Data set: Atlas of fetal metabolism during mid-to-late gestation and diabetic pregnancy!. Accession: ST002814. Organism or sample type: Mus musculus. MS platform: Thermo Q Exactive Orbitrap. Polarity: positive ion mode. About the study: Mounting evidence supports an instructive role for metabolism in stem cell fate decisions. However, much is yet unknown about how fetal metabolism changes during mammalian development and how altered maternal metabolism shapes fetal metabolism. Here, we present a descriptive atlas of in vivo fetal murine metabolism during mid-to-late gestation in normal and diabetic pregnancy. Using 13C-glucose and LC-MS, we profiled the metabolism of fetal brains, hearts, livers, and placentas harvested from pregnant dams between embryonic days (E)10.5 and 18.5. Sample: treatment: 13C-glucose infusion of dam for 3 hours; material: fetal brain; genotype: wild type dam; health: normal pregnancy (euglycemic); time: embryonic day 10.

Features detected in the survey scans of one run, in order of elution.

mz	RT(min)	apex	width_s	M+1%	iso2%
180.903	12.07	8.6e3	45	-	-
144.138	12.07	6.3e3	21	-	-
193.094	12.13	3.1e4	62	-	-
209.068	12.13	1.4e4	31	-	-
291.067	12.13	8.8e3	52	-	-
163.075	12.13	7.4e3	38	-	-
212.116	12.18	3.7e4	30	-	-
84.081	12.18	2.6e4	14	-	-
212.069	12.18	2.0e4	38	-	-
196.117	12.18	6.9e3	45	-	-
147.131	12.24	1.5e5	17	-	-
250.050	12.24	7.8e4	129	-	-
209.074	12.24	5.3e4	17	-	-
399.143	12.24	5.1e4	112	26	-
212.075	12.24	3.9e4	30	-	-
267.058	12.24	2.5e4	20	-	-
289.040	12.24	2.1e4	13	-	-
261.191	12.24	2.0e4	17	-	-
231.068	12.24	2.0e4	17	-	-
266.078	12.24	1.9e4	20	-	-
249.066	12.24	1.8e4	17	-	-
311.034	12.24	1.4e4	17	-	-
72.081	12.24	1.3e4	60	-	-
394.187	12.24	1.2e4	28	-	-
242.157	12.24	9.7e3	24	-	-
200.183	12.24	9.3e3	79	-	-
370.232	12.24	7.7e3	24	-	-
131.089	12.30	1.7e5	10	5	-
147.124	12.30	8.1e4	40	-	-
251.134	12.30	6.1e4	46	-	-
289.052	12.30	5.4e4	20	-	-
267.112	12.30	4.0e4	46	-	-
212.123	12.30	3.3e4	24	-	-
147.062	12.30	2.8e4	23	-	-
353.145	12.30	1.7e4	33	-	-
345.048	12.30	1.6e4	17	-	-
142.122	12.30	1.2e4	197	-	-
128.107	12.30	1.2e4	104	-	-
253.131	12.30	1.0e4	20	-	-
315.199	12.35	2.7e5	16	15	-
191.076	12.35	2.4e5	23	7	-
147.136	12.35	1.9e5	20	-	-
129.102	12.35	1.5e5	13	-	-
185.068	12.35	1.4e5	16	-	-
315.186	12.35	1.2e5	20	18	13
337.181	12.35	1.1e5	20	-	-
212.105	12.35	1.0e5	47	-	-
212.062	12.35	9.2e4	40	-	-
212.176	12.35	7.4e4	20	-	-
267.071	12.35	6.6e4	23	-	-
359.163	12.35	5.5e4	17	-	-
210.108	12.35	5.4e4	46	-	-
212.136	12.35	5.3e4	23	-	-
413.163	12.35	5.2e4	20	-	-
435.157	12.35	4.2e4	16	-	-
337.168	12.35	4.2e4	20	-	-
331.164	12.35	4.1e4	20	-	-
423.181	12.35	4.0e4	50	-	-
559.268	12.35	3.0e4	16	-	-
112.076	12.35	2.7e4	30	-	-
358.222	12.35	2.4e4	23	-	-
130.070	12.35	2.3e4	29	-	-
581.249	12.35	2.2e4	13	-	-
207.050	12.35	2.1e4	27	-	-
475.168	12.35	1.9e4	23	-	-
332.184	12.35	1.6e4	363	-	-
277.198	12.35	1.4e4	201	-	-
358.127	12.35	1.2e4	26	-	-
150.026	12.35	1.2e4	57	-	-
335.186	12.35	1.1e4	16	-	-
244.226	12.35	9.2e3	51	-	-
100.039	12.35	7.2e3	17	-	-
461.291	12.41	7.3e4	16	33	-
340.188	12.41	6.1e4	29	-	-
204.134	12.41	5.9e4	26	-	-
280.262	12.41	4.3e4	68	-	-
212.111	12.41	3.6e4	60	-	-
185.076	12.41	3.6e4	37	-	-
477.269	12.41	3.6e4	16	-	-
74.024	12.41	3.3e4	20	-	-
483.273	12.41	3.0e4	23	-	-
413.176	12.41	2.7e4	16	-	-
207.091	12.41	2.5e4	43	-	-
629.377	12.41	2.4e4	13	-	-
186.123	12.41	2.4e4	49	-	-
173.109	12.41	2.0e4	37	-	-
131.083	12.41	1.5e4	23	-	-
129.127	12.41	1.4e4	547	-	-
225.089	12.41	1.3e4	33	-	-
153.127	12.41	1.2e4	152	-	-
212.340	12.41	1.2e4	23	-	-
146.117	12.41	1.1e4	119	-	-
282.220	12.41	1.1e4	217	-	-
274.273	12.41	1.0e4	58	-	-
170.128	12.41	1.0e4	50	-	-
147.091	12.46	2.5e5	29	11	-
213.094	12.46	9.7e4	83	-	-
317.217	12.46	4.8e4	33	-	-
147.254	12.46	4.0e4	23	-	-
226.085	12.46	3.9e4	43	-	-
146.970	12.46	3.4e4	20	-	-
101.107	12.46	2.0e4	16	-	-
139.111	12.46	1.6e4	50	-	-
330.177	12.46	1.5e4	16	-	-
198.123	12.46	1.3e4	92	-	-
174.127	12.46	1.3e4	43	-	-
197.153	12.46	1.2e4	54	-	-
113.071	12.46	1.1e4	44	-	-
232.117	12.46	1.0e4	44	-	-
147.106	12.51	3.3e5	29	-	-
147.159	12.51	2.3e5	23	10	-
490.163	12.51	1.9e5	27	20	-
147.085	12.51	7.1e4	16	-	-
212.131	12.51	6.8e4	33	-	-
712.261	12.51	3.9e4	16	-	-
658.248	12.51	3.0e4	19	-	-
385.243	12.51	3.0e4	26	-	-
130.046	12.51	1.7e4	23	-	-
224.128	12.51	1.6e4	108	-	-
505.219	12.51	1.1e4	23	-	-
226.179	12.51	1.0e4	81	-	-
147.064	12.57	2.6e5	20	6	-
665.126	12.57	2.1e5	16	28	13
304.065	12.57	2.0e5	20	14	-
339.102	12.57	9.2e4	16	-	-
360.031	12.57	8.1e4	23	-	-
789.249	12.57	7.2e4	16	-	-
147.102	12.57	6.9e4	37	-	-
276.070	12.57	6.6e4	16	-	-
216.631	12.57	5.2e4	27	-	-
512.145	12.57	4.8e4	26	-	-
147.096	12.57	4.6e4	20	-	-
194.044	12.57	4.5e4	20	-	-
286.055	12.57	4.2e4	16	-	-
636.254	12.57	3.5e4	16	-	-
687.107	12.57	3.4e4	20	-	-
258.060	12.57	3.3e4	16	-	-
425.138	12.57	3.1e4	17	-	-
679.268	12.57	2.9e4	20	-	-
638.244	12.57	1.6e4	16	-	-
201.112	12.57	1.3e4	135	-	-
253.179	12.57	1.1e4	225	-	-
157.085	12.57	1.1e4	112	-	-
212.128	12.62	1.2e5	63	-	-
174.123	12.62	8.5e4	23	-	-
555.145	12.62	8.3e4	23	20	-
660.170	12.62	5.9e4	13	-	-
385.071	12.62	2.8e4	20	-	-
533.162	12.62	2.5e4	16	-	-
506.128	12.62	2.5e4	20	-	-
432.255	12.62	2.4e4	19	-	-
229.154	12.62	2.2e4	46	-	-
401.049	12.62	1.6e4	20	-	-
238.179	12.62	1.4e4	382	-	-
394.187	12.62	1.4e4	26	-	-
325.142	12.62	1.2e4	324	-	-
300.201	12.62	1.0e4	244	-	-
392.286	12.62	9.9e3	182	-	-
211.848	12.62	9.5e3	30	-	-
81.045	12.62	8.2e3	53	-	-
212.059	12.68	9.7e4	20	-	-
147.162	12.68	5.9e4	20	-	-
366.039	12.68	5.0e4	26	-	-
118.068	12.68	1.3e4	274	-	-
236.112	12.68	1.3e4	222	-	-
462.144	12.68	1.2e4	199	-	-
242.157	12.68	1.1e4	120	-	-
247.177	12.68	1.0e4	20	-	-
212.013	12.73	9.2e4	13	-	-
212.052	12.73	4.1e4	63	-	-
212.078	12.73	3.8e4	63	-	-
146.081	12.73	2.3e4	429	-	-
219.133	12.73	1.8e4	50	-	-
70.064	12.73	1.7e4	17	-	-
227.211	12.73	1.2e4	327	-	-
211.169	12.73	1.0e4	253	-	-
117.102	12.73	1.0e4	81	-	-
160.107	12.73	9.2e3	13	-	-
231.069	12.79	2.2e4	23	-	-
212.118	12.79	1.8e4	60	-	-
175.082	12.79	1.7e4	37	-	-
279.100	12.79	1.3e4	125	-	-
218.138	12.79	1.2e4	293	-	-
305.250	12.79	6.7e3	301	-	-
128.070	12.84	2.2e4	60	-	-
518.168	12.84	1.6e4	17	-	-
160.133	12.84	1.5e4	337	-	-
290.268	12.84	1.4e4	500	-	-
128.082	12.84	1.2e4	78	-	-
198.123	12.84	1.1e4	317	-	-
194.089	12.84	1.0e4	20	-	-
73.063	12.84	8.3e3	13	-	-
175.144	12.90	2.7e5	33	7	-
175.181	12.90	1.9e5	30	8	-
175.134	12.90	1.3e5	20	-	-
175.103	12.90	1.0e5	23	12	-
175.054	12.90	8.3e4	26	-	-
70.065	12.90	6.4e4	13	-	-
175.100	12.90	5.9e4	23	-	-
212.177	12.90	5.3e4	37	-	-
